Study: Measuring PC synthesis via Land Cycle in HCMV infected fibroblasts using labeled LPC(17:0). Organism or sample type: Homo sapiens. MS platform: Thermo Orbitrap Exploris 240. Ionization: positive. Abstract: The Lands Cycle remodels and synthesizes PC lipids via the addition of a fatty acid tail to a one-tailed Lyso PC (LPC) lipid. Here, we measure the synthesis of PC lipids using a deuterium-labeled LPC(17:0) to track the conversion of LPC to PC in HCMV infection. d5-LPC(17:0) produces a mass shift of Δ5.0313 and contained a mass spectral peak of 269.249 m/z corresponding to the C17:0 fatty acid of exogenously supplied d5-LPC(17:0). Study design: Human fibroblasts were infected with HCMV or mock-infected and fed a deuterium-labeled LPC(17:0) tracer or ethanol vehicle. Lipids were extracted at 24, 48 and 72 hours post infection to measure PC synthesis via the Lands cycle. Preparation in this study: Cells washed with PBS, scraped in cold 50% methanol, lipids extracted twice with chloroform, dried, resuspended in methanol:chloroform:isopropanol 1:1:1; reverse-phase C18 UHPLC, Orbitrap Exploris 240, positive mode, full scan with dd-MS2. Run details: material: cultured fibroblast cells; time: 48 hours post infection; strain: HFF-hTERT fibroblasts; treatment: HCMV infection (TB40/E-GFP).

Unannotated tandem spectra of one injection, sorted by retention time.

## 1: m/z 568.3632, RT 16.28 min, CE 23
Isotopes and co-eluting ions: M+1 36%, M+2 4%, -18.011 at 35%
|m/z|intensité|
|---|---|
|96.094|224|
|250.200|226|
|331.738|189|
|382.234|264|
|445.195|223|
|483.270|999|
|502.948|228|
|525.185|244|
|530.286|206|

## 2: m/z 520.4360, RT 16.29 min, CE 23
|m/z|intensité|
|---|---|
|57.542|731|
|57.609|858|
|81.362|783|
|85.263|798|
|89.682|856|
|95.345|845|
|106.498|867|
|113.276|830|
|127.650|999|
|129.349|747|
|140.592|982|
|187.974|769|
|193.574|857|
|198.729|846|
|226.333|904|
|235.095|908|

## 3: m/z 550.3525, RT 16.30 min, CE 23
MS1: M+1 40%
|m/z|intensité|
|---|---|
|66.958|949|
|75.028|944|
|160.190|843|
|183.199|999|
|187.088|897|
|231.231|908|
|271.284|842|
|281.114|779|
|309.700|983|
|405.058|966|
|468.353|914|

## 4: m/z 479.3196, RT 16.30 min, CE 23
|m/z|intensité|
|---|---|
|97.939|921|
|145.861|809|
|188.995|936|
|235.268|883|
|306.807|999|

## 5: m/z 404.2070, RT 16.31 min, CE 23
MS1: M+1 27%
|m/z|intensité|
|---|---|
|51.969|939|
|78.074|895|
|248.777|931|
|404.210|999|

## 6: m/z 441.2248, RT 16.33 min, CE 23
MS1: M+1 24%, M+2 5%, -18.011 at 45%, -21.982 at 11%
|m/z|intensité|
|---|---|
|441.191|49|
|441.224|999|
|441.297|68|

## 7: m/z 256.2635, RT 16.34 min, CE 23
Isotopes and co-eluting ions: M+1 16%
|m/z|intensité|
|---|---|
|256.186|9|
|256.263|999|

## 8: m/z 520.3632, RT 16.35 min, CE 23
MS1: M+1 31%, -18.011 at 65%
|m/z|intensité|
|---|---|
|55.295|910|
|56.162|956|
|65.672|999|
|67.342|930|
|70.286|897|
|88.684|905|
|220.531|921|
|367.398|991|

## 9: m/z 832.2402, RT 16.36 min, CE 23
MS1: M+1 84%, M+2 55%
|m/z|intensité|
|---|---|
|114.150|54|
|127.004|58|
|167.056|81|
|221.085|225|
|239.094|126|
|281.052|101|
|299.061|344|
|355.070|999|
|359.029|101|
|415.036|127|
|429.091|170|
|503.110|65|
|616.803|63|
|676.439|70|
|787.568|64|

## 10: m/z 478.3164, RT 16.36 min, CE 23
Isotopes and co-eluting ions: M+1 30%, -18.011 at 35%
|m/z|intensité|
|---|---|
|63.269|904|
|75.148|850|
|91.536|960|
|94.696|944|
|220.004|878|
|254.625|999|

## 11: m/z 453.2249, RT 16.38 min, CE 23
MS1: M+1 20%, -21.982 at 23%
|m/z|intensité|
|---|---|
|71.086|27|
|81.070|43|
|97.041|27|
|109.101|35|
|131.940|29|
|133.085|28|
|155.143|71|
|183.174|35|
|211.206|31|
|222.242|25|
|256.076|24|
|453.224|999|

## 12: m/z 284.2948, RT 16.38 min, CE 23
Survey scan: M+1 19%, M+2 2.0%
|m/z|intensité|
|---|---|
|284.295|999|

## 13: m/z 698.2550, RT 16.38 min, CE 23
|m/z|intensité|
|---|---|
|102.128|999|
|105.869|219|
|221.085|263|
|239.095|602|
|295.104|705|
|369.123|291|
|397.333|251|
|423.890|234|
|439.492|218|
|439.808|229|
|485.058|259|
|509.456|629|
|537.489|403|

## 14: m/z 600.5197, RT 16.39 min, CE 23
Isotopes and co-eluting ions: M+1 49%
|m/z|intensité|
|---|---|
|79.977|727|
|89.060|999|
|110.887|669|
|133.086|673|
|246.234|772|
|384.358|787|

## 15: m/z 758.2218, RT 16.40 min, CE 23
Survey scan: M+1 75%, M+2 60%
|m/z|intensité|
|---|---|
|149.045|91|
|167.056|129|
|221.085|191|
|225.043|101|
|239.095|213|
|275.935|40|
|281.051|263|
|295.103|51|
|299.062|999|
|341.018|106|
|355.070|439|
|359.029|338|
|415.036|428|
|418.482|37|
|429.088|574|
|503.108|546|
|618.061|41|
|758.222|76|

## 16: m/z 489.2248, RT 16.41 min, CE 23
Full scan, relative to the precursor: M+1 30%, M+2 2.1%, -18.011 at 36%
|m/z|intensité|
|---|---|
|56.931|6|
|79.006|7|
|90.870|6|
|141.851|6|
|194.089|6|
|244.964|7|
|281.769|7|
|400.986|7|
|433.250|10|
|489.225|999|

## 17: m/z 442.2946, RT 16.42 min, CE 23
|m/z|intensité|
|---|---|
|78.939|143|
|141.180|209|
|222.178|184|
|304.982|159|
|328.924|154|
|442.300|999|

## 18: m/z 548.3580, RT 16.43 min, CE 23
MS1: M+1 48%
|m/z|intensité|
|---|---|
|127.914|810|
|136.420|999|
|182.524|813|
|392.904|916|

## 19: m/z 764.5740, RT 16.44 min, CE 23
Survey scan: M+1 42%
|m/z|intensité|
|---|---|
|102.128|999|
|144.060|52|
|155.061|49|
|242.784|55|
|254.000|53|
|390.433|60|
|607.392|165|
|663.453|246|

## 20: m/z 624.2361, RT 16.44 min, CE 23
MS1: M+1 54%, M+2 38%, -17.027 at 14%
|m/z|intensité|
|---|---|
|70.954|715|
|158.874|782|
|180.198|701|
|369.064|999|
|375.369|665|
|420.481|842|

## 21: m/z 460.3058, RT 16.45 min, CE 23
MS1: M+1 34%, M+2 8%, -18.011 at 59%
|m/z|intensité|
|---|---|
|85.082|676|
|149.038|706|
|193.008|800|
|286.960|834|
|292.338|711|
|460.309|999|

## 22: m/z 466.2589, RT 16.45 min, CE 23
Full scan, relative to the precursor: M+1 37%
|m/z|intensité|
|---|---|
|67.880|462|
|107.967|999|
|139.868|477|
|280.851|500|
|311.032|565|
|313.788|531|
|376.818|496|
|381.167|929|

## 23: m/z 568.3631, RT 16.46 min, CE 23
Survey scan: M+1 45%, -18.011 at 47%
|m/z|intensité|
|---|---|
|62.045|227|
|107.966|277|
|256.893|300|
|286.989|292|
|483.272|999|

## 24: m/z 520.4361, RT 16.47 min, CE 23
|m/z|intensité|
|---|---|
|322.000|930|
|510.829|999|

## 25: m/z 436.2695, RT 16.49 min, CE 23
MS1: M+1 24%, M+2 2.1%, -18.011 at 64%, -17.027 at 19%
|m/z|intensité|
|---|---|
|84.938|932|
|134.002|876|
|146.959|988|
|182.803|999|
|235.277|986|

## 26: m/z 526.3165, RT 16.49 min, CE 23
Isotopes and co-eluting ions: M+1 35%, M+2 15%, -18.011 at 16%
|m/z|intensité|
|---|---|
|57.005|88|
|101.129|101|
|107.967|179|
|130.884|97|
|133.085|111|
|139.029|113|
|146.144|109|
|163.813|99|
|182.168|113|
|190.123|84|
|209.753|94|
|327.202|305|
|334.377|92|
|343.303|102|
|441.224|999|

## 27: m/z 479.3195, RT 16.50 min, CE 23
|m/z|intensité|
|---|---|
|57.721|787|
|62.043|795|
|67.201|804|
|80.478|882|
|99.234|802|
|117.430|761|
|138.422|979|
|146.737|961|
|232.542|860|
|276.934|999|
|421.159|986|

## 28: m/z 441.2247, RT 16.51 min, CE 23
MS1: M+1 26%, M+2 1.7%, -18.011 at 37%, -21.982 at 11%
|m/z|intensité|
|---|---|
|441.224|999|
|441.298|68|

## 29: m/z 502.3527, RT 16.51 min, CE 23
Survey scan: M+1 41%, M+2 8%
|m/z|intensité|
|---|---|
|87.110|565|
|97.040|640|
|205.087|649|
|281.051|660|
|299.061|999|
|322.212|727|
|415.038|894|
|449.060|644|

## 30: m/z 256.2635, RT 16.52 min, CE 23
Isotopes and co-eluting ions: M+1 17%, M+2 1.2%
|m/z|intensité|
|---|---|
|256.186|7|
|256.263|999|

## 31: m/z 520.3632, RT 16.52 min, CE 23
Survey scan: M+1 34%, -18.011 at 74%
|m/z|intensité|
|---|---|
|56.675|854|
|74.767|891|
|87.853|999|
|129.046|996|
|154.797|863|
|159.387|997|
|241.470|829|
|302.208|996|

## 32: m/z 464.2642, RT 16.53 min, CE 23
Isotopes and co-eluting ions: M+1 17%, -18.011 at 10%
|m/z|intensité|
|---|---|
|74.926|942|
|113.015|968|
|169.128|984|
|180.164|885|
|213.089|999|
|360.340|903|

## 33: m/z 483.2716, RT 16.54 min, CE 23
|m/z|intensité|
|---|---|
|89.060|135|
|107.967|492|
|189.952|97|
|317.777|95|
|327.200|120|
|399.177|999|
|428.655|79|
|467.358|213|

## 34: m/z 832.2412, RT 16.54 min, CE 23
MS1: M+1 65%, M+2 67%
|m/z|intensité|
|---|---|
|90.871|72|
|126.846|70|
|221.085|144|
|225.044|100|
|239.095|125|
|281.052|130|
|299.062|279|
|340.970|68|
|355.070|999|
|359.029|104|
|415.037|146|
|429.088|108|
|503.110|84|
|615.616|69|
|679.506|70|

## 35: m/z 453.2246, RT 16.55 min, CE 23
|m/z|intensité|
|---|---|
|57.070|60|
|71.085|34|
|81.070|84|
|95.085|26|
|97.007|23|
|99.081|32|
|127.112|32|
|131.090|28|
|155.143|44|
|183.175|57|
|453.224|999|

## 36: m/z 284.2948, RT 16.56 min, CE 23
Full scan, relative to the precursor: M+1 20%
|m/z|intensité|
|---|---|
|284.294|999|

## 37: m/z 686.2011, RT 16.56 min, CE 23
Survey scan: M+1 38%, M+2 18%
|m/z|intensité|
|---|---|
|88.112|61|
|221.084|133|
|225.043|62|
|227.041|60|
|239.095|93|
|295.103|73|
|299.061|79|
|355.069|408|
|356.072|132|
|357.068|339|
|359.029|189|
|360.029|136|
|361.025|253|
|429.089|496|
|430.089|341|
|431.087|999|
|492.940|58|
|686.199|136|

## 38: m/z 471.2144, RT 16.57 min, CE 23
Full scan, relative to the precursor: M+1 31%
|m/z|intensité|
|---|---|
|57.013|20|
|128.978|20|
|130.965|20|
|246.785|20|
|270.116|23|
|327.131|21|
|414.289|23|
|471.214|999|

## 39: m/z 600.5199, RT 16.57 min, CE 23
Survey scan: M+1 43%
|m/z|intensité|
|---|---|
|89.060|863|
|133.086|976|
|188.224|861|
|285.982|936|
|353.147|936|
|526.073|999|

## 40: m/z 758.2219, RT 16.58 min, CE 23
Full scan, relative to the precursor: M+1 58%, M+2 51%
|m/z|intensité|
|---|---|
|149.045|49|
|167.055|41|
|221.084|143|
|225.043|69|
|239.095|164|
|281.051|264|
|295.103|98|
|299.062|999|
|341.019|62|
|355.070|359|
|359.029|337|
|415.037|399|
|429.089|520|
|503.107|445|
|758.223|66|

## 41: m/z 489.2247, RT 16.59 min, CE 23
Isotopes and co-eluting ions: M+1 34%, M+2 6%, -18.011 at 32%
|m/z|intensité|
|---|---|
|62.996|5|
|74.059|6|
|126.863|6|
|202.066|8|
|257.273|5|
|280.331|5|
|348.169|6|
|364.206|6|
|377.187|15|
|433.250|17|
|489.224|999|

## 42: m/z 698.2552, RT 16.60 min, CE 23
|m/z|intensité|
|---|---|
|102.128|999|
|144.929|167|
|179.858|154|
|221.084|236|
|237.229|177|
|239.095|353|
|295.103|444|
|339.421|175|
|369.123|229|
|477.878|177|
|509.456|511|
|537.490|303|

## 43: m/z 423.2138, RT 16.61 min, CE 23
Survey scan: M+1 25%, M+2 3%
|m/z|intensité|
|---|---|
|71.086|9|
|89.060|14|
|133.086|15|
|177.112|10|
|189.967|8|
|216.852|8|
|423.214|999|

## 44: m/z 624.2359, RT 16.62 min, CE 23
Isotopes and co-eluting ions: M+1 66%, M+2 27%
|m/z|intensité|
|---|---|
|118.031|838|
|201.223|910|
|212.905|808|
|239.095|999|
|390.824|956|
|426.463|806|

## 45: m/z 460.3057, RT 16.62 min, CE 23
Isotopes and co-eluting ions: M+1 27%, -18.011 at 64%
|m/z|intensité|
|---|---|
|82.945|863|
|94.028|502|
|202.089|999|
|460.303|600|

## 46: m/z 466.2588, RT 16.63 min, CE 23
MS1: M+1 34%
|m/z|intensité|
|---|---|
|59.089|807|
|94.930|810|
|98.119|999|
|98.870|872|
|104.101|844|
|119.984|872|
|288.280|808|
|381.169|976|
|466.262|978|

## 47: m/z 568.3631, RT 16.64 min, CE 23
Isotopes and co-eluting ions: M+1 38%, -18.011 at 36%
|m/z|intensité|
|---|---|
|98.886|138|
|109.983|163|
|148.064|158|
|233.839|126|
|270.315|140|
|483.272|999|

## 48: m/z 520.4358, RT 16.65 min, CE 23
|m/z|intensité|
|---|---|
|199.132|933|
|201.783|725|
|320.979|999|
|362.943|910|

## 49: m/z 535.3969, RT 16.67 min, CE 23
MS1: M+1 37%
|m/z|intensité|
|---|---|
|60.965|12|
|69.083|12|
|90.061|10|
|98.043|12|
|281.048|11|
|281.186|13|
|299.061|21|
|369.834|10|
|374.081|13|
|399.177|14|
|415.039|12|
|468.430|13|
|493.931|15|
|521.466|12|
|522.441|12|
|535.396|999|

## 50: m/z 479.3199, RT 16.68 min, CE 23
|m/z|intensité|
|---|---|
|101.887|999|
|130.108|820|
|138.054|843|
|405.145|852|

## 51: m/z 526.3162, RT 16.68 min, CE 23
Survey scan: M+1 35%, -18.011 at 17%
|m/z|intensité|
|---|---|
|63.925|104|
|65.898|104|
|78.973|108|
|107.967|235|
|133.086|191|
|191.074|112|
|200.915|103|
|218.778|123|
|327.201|308|
|343.838|118|
|441.225|999|

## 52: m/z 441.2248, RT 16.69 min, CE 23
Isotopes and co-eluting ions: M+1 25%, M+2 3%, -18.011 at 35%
|m/z|intensité|
|---|---|
|441.192|44|
|441.225|999|
|441.298|55|

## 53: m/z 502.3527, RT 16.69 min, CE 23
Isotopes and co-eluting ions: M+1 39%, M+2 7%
|m/z|intensité|
|---|---|
|81.901|428|
|127.005|555|
|194.121|498|
|281.050|544|
|299.061|999|
|415.037|600|

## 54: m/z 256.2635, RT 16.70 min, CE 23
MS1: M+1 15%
|m/z|intensité|
|---|---|
|256.186|10|
|256.263|999|

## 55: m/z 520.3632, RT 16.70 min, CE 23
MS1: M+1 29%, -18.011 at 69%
|m/z|intensité|
|---|---|
|59.646|964|
|70.407|870|
|74.074|874|
|113.817|999|
|163.796|913|
|182.131|851|
|207.477|894|
|214.726|895|

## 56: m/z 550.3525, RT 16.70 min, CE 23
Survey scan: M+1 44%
|m/z|intensité|
|---|---|
|67.883|795|
|76.010|813|
|322.289|999|
|355.074|967|
|527.007|830|

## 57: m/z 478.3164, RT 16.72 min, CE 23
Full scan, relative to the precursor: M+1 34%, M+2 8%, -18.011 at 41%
|m/z|intensité|
|---|---|
|202.065|999|
|222.164|504|
|279.070|579|
|305.120|619|
|352.992|654|
|416.089|562|

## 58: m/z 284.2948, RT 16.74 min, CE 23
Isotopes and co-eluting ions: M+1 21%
|m/z|intensité|
|---|---|
|284.295|999|

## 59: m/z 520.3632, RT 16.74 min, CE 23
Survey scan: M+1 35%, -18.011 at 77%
|m/z|intensité|
|---|---|
|75.186|999|
|97.843|833|
|106.663|865|
|164.827|858|
|266.017|931|

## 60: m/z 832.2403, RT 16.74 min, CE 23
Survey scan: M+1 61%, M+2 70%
|m/z|intensité|
|---|---|
|123.994|60|
|221.085|156|
|239.095|180|
|281.052|106|
|299.062|244|
|355.070|999|
|359.029|106|
|362.090|72|
|415.036|176|
|429.089|76|
|429.146|75|
|465.680|61|
|503.111|72|
|598.461|62|
|665.166|67|
|730.467|83|
